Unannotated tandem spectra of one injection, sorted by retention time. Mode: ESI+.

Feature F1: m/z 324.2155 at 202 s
       mz         I
 101.0667         4
 149.0221        35
 205.0899        16
 223.1120        10
 279.0976         2
 279.1591        37
 282.1299         3
 307.1396         4
 307.2076         3
 324.2190       100

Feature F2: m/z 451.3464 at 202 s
       mz         I
  59.0632        88
  60.0593        24
  60.0662        30
 173.0825        10
 377.3109        21
 392.2818        36
 393.2961        29
 415.3668        52
 416.3514       100
 433.3657        53
 434.3649        34

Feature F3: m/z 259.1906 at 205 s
       mz         I
  59.0595         9
  98.9734        29
  98.9848        15
 158.0118       100
 175.1432        12
 199.0349         4
 199.1405        25
 218.0715        13

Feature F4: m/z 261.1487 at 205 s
       mz         I
  95.0877        29
  98.9731        49
  98.9805        81
  99.9820        69
 107.0863        31
 124.0843        44
 139.9999        47
 140.9983        12
 158.9953        12
 159.0368        37
 160.0025       100
 201.0201        56

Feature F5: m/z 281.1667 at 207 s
       mz         I
 121.0278         4
 122.0321         4
 149.0233        48
 150.0263        73
 151.0284       100
 206.0846         4
 206.0927        10
 207.0889        19
 281.1678        25

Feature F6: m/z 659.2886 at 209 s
       mz         I
  59.0606         1
  59.0672         1
 129.1004         1
 133.0856         2
 177.1145         1
 197.2199         1
 623.4396         1
 623.4713         1
 650.9631         3
 650.9741         1
 659.2892       100

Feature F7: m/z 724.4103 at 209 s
       mz         I
  88.1124        11
 165.0910         1
 393.0912         1
 664.3801         3
 706.5212         2
 724.4023       100

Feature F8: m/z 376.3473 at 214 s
       mz         I
  83.0882         4
  88.1143         4
  95.0859         4
 256.9621        10
 263.2349         7
 267.2658        21
 285.2785         6
 295.2629        11
 297.2766         5
 312.2944         7
 327.2912        23
 335.2960         4
 341.1854         8
 341.2547         4
 341.3055       100
 359.2625         4
 359.3160        66

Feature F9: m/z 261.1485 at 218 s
       mz         I
  54.9855         5
  88.1118         9
  98.9763       100
  99.9772        13
 139.9957        18
 140.0069        63
 141.0107        31
 142.0820        15
 158.9943        39
 159.0220        20
 159.0339        13
 159.9991        16
 160.0344        12
 200.9679         9
 201.0640        22
 201.1100        39
 226.1505         5
 226.1887         5

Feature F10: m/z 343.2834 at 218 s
       mz         I
 101.0252         9
 119.0329         4
 163.0739        10
 231.1584         5
 256.1701         9
 298.3103        28
 301.1360        11
 301.1503         6
 302.1429       100
 325.2046         6
 326.3185         9

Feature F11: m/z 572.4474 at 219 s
       mz         I
  88.1128        19
 135.0826         6
 149.1337         6
 177.1079        17
 301.1396         6
 341.2783         9
 363.2831         7
 403.3600         8
 413.2675        10
 414.2732        36
 425.3218        36
 427.3796         8
 435.4266         8
 445.4060        67
 463.4023        11
 463.4230        28
 473.4031        10
 487.4153        11
 491.4182        10
 491.4323         8
 501.4647        19
 519.3760        11
 519.3970        14
 519.4565        11
 519.4916        21
 521.3030         9
 523.4175        20
 537.4188        20
 537.4453        29
 537.4940        38
 555.3985        24
 555.4435       100
 555.4992         9
 563.4413         9
 563.8903         9
 563.9240        56

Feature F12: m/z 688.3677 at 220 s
       mz         I
 105.0707         7
 149.0216         7
 150.0276         3
 185.0927         3
 227.1336         3
 279.1592         5
 280.1673         5
 285.1720         5
 391.2822        15
 392.2928        12
 393.2922         8
 403.2047         4
 411.2049         3
 413.2164         2
 431.2327        26
 503.3117         6
 531.2595         6
 549.2718         6
 551.2861        40
 670.4928         3
 671.3371        60
 671.4810         5
 688.3715       100

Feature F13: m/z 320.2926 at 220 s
       mz         I
 237.1659         8
 320.2953       100

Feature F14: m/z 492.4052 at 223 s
       mz         I
 102.1288       100
 363.1737         5
 457.3848         4
 475.1918         5
 475.2936         5
 492.4015        87

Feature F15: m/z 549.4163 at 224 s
       mz         I
  59.0657         2
 133.0827         3
 177.1145         2
 187.1519         2
 199.1268         2
 204.9841         2
 251.2092         3
 279.2478         3
 280.2340         2
 317.1024        13
 317.1320         2
 356.0809         4
 377.1278         3
 433.3194         2
 461.3112         2
 461.3634         3
 485.3746         2
 489.2527        38
 489.2958         6
 508.2456         3
 531.4418         2
 531.4667         3
 532.1439         6
 532.2840         7
 532.3050         2
 532.4462        15
 540.8921        16
 549.4164       100

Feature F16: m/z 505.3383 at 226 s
       mz         I
  59.0627        10
  71.0892         7
  89.0582         7
 115.0845         5
 133.0864         9
 177.1109        11
 253.2908         3
 328.2880         6
 384.9612         4
 469.3755        18
 470.3522         7
 470.3614         7
 470.3729        12
 496.8761        59
 503.7790         5
 505.3382       100

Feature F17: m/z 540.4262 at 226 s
       mz         I
  88.1155         8
 165.0921         4
 191.1068        13
 191.1164         3
 193.0796         2
 207.0998         5
 235.0949         9
 251.2162         3
 253.1063        19
 271.1190         5
 473.4021         6
 480.2518         5
 505.3991         3
 505.4182        14
 505.4563         3
 505.4975         6
 523.3961        42
 523.4257         5
 523.4543         2
 523.4872        11
 540.4261       100

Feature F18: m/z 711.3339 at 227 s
       mz         I
  59.0629         9
 135.0565         2
 147.0843         3
 219.1716        10
 219.1822         2
 433.3619        17
 458.2641         2
 476.2957        15
 526.0051        11
 537.9963         3
 538.0214        15
 582.3280        25
 600.0308         9
 616.0381         2
 638.3846        36
 651.1227         8
 651.2146         2
 651.3605        20
 694.4239         2
 694.4584         6
 711.3397       100

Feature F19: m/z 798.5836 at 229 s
       mz         I
 149.0231        13
 184.0745         6
 279.1570         8
 391.2831       100
 408.3072         4
 780.5588        33

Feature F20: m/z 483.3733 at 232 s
       mz         I
  59.0640         7
  88.1074         1
  89.0608         4
 102.1299         1
 121.0946         1
 133.0873         3
 151.1507         1
 165.1427         2
 169.9952         2
 177.1110         2
 205.0967         1
 269.2784         1
 270.2786        14
 301.1347         1
 340.2147         1
 371.2257         2
 405.3781         4
 415.3377         2
 423.2043         2
 423.2870         3
 423.3408         2
 430.3730         3
 447.4424         2
 448.1173         2
 448.4049         1
 448.4311         2
 459.2842         3
 465.3263         2
 466.3499         3
 466.3857         5
 466.4115         2
 466.4244         2
 474.8523        16
 481.8552         3
 483.3719       100

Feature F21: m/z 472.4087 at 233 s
       mz         I
  59.0625        15
  88.1110         2
 102.1290         6
 133.0991         2
 143.0780         2
 151.1447         2
 295.2979         5
 301.1243         3
 313.3005         3
 319.3389         1
 363.3220         2
 363.3570         3
 373.3097         7
 377.3403         3
 381.3224         2
 387.3295         4
 391.3214        10
 391.3766         5
 391.3941         6
 395.3469         2
 395.3553         3
 405.3382         3
 405.3698         9
 409.4074        13
 413.2670        20
 414.2702        21
 419.3835         3
 423.3459        12
 423.3765         7
 423.4068         1
 437.3563         3
 437.4012        27
 454.3638         2
 455.3725        21
 455.4204         9
 472.4124       100

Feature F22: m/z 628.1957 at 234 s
       mz         I
 207.0319         6
 223.0636        26
 266.9992        18
 281.0513        19
 297.0817         9
 341.0185        18
 355.0704        86
 371.1015       100
 429.0891        16
 445.1201        30
 593.1562        10
 611.1685         7
 628.1951        63

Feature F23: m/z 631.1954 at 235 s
       mz         I
 223.0634        10
 224.0639         8
 225.0607         7
 226.0635         3
 266.9990         5
 267.9977         6
 268.9937         7
 269.9974         4
 281.0511         5
 282.0514         6
 283.0479         5
 284.0490         4
 298.0826         2
 299.0808         3
 300.0775         2
 341.0200         3
 342.0207         5
 343.0165         7
 344.0153         7
 355.0695        12
 356.0706        27
 357.0660        33
 358.0691        30
 371.1010        15
 372.1018        35
 373.0986        39
 374.1004        42
 430.0888         4
 431.0887         5
 432.0874         9
 446.1228         7
 447.1182         9
 448.1183        18
 596.1566        11
 614.1655         7
 631.1931       100

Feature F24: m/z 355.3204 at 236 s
       mz         I
  73.0469        18
  81.0762         4
  83.0818         6
 199.0879         4
 250.9685        33
 266.9983       100
 268.9822         8
 279.1638         5
 303.3018         4
 305.2866         6
 338.2999         6
 338.3407        61
 339.0363         4

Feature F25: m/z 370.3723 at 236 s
       mz         I
 266.9815         4
 317.3249         9
 335.3372         5
 338.3142         5
 353.2550         5
 353.2980        25
 353.3428       100
 353.3896         5
 370.3777        22

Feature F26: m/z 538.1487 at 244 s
       mz         I
 165.0898         4
 207.0319        38
 223.0636        86
 281.0503       100
 297.0841        27
 299.0615        12
 415.0422         7
 431.0637         6
 480.2532         6
 503.1008        17
 521.1128        50
 538.1481        63

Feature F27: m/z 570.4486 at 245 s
       mz         I
 133.0641         8
 177.0904       100
 371.2061        25
 377.3399         5
 489.3925         4
 489.4673        27
 499.4586         7
 507.4741        10
 517.4635        37
 535.4706        35
 553.4224         6
 553.4819        44

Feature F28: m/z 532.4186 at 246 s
       mz         I
 259.1551        22
 313.2732        29
 325.3028         5
 370.3163         6
 497.3832       100
 515.3982        11
 532.4157        81

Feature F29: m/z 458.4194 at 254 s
       mz         I
  59.0673         6
  88.1132        70
 109.1049         4
 135.1132         3
 315.1843        14
 335.2888         4
 346.9354         4
 349.3108         7
 353.2974         4
 377.3304        16
 377.3810         3
 391.3548        25
 398.3082         4
 405.3762        10
 409.3249         8
 423.3181         6
 423.3766        20
 423.4056        17
 441.3183        25
 441.3868        17
 441.3991         9
 441.4205         5
 458.4171       100

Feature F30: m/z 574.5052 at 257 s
       mz         I
 149.0234        40
 205.0870        35
 279.1576       100
 401.4129         8
 419.4266        25
 437.4347        57
 465.4263        26
 521.4412        10
 539.4611        24
 539.4859         8
 557.4732        76

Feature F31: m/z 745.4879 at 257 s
       mz         I
 219.1723        50
 728.4689         8
 745.4811       100

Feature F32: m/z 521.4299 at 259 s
       mz         I
  59.0621         7
 102.1308         1
 185.0763         1
 207.0296         7
 223.0663         8
 223.0842         1
 264.0977         2
 281.0427         6
 281.0577         5
 299.0583         2
 405.3357         1
 430.0861         1
 461.3027         1
 489.3745         3
 489.4338         4
 503.3721         1
 503.4221         1
 503.4397         8
 504.1641         2
 504.3148         5
 504.4192         2
 521.4254       100

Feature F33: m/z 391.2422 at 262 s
       mz         I
 149.0234       100
 167.0339        15
 279.1591        10

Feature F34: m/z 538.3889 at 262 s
       mz         I
 207.0319        54
 223.0627       100
 281.0511        92
 297.0819        11
 299.0630        20
 503.1052        11
 521.1196        47

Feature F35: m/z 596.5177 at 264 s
       mz         I
 279.2235         4
 318.1160         4
 515.4622         4
 515.4820        16
 525.4714         5
 533.5041         8
 543.4728        85
 561.4869       100
 578.4912         6
 579.4990        98

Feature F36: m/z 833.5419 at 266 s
       mz         I
 163.1086         3
 184.0721         1
 219.1715         9
 362.1683         1
 468.2097         1
 486.2240         1
 496.2816         1
 524.2657         1
 524.2786         1
 542.3019         1
 574.2624         1
 580.3377         1
 592.2596         2
 598.3382         2
 598.3648         2
 630.3098         1
 630.3276         1
 648.3055         1
 648.3397         2
 686.3960         2
 686.4252         1
 704.3932        10
 742.4429         1
 756.5877         2
 757.5509         3
 757.5802         2
 760.4542        13
 770.5069         2
 773.3255         1
 775.5585         1
 775.5900         2
 798.5295         3
 815.5289         1
 815.5813         1
 816.5218         7
 833.5420       100

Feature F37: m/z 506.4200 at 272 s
       mz         I
  88.1130        34
 102.1308         3
 116.1127         2
 116.1411         5
 157.1211         2
 297.2845         1
 377.2021         5
 404.3552         2
 428.3568         4
 433.2527         4
 433.2737         2
 446.3640         2
 446.3809         4
 470.4320         2
 471.2199         2
 471.3661         2
 474.3924         2
 488.4426         2
 489.2914         3
 489.3114        10
 489.3426         4
 506.4128       100

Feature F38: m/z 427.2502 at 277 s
       mz         I
  59.0627         1
  88.1149         5
 101.0614         1
 111.0427         1
 118.9930         1
 147.1199         1
 164.9858         9
 165.0885         4
 178.9974        16
 194.9997         4
 247.0681        10
 261.0720         7
 329.1416         3
 410.3575         5
 410.3761         2
 427.2510       100

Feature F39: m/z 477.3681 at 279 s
       mz         I
  59.0633        19
 215.1446         7
 223.0511         9
 243.1716         5
 271.2011        18
 279.1134        27
 305.0378        11
 335.1768        46
 361.0940        34
 417.1553       100
 417.3193         5
 477.3749        95

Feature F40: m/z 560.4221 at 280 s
       mz         I
  88.1156       100
 113.0617         9
 135.1231        15
 165.0910        45
 287.1483        30
 429.3634        55
 524.4484        41
 543.3992        52

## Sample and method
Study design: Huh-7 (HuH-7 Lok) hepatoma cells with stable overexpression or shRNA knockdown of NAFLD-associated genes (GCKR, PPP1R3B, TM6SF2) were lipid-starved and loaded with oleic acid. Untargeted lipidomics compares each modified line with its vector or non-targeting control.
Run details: method: positive mode QTOF lipidomics; run type: pooled QC
Study: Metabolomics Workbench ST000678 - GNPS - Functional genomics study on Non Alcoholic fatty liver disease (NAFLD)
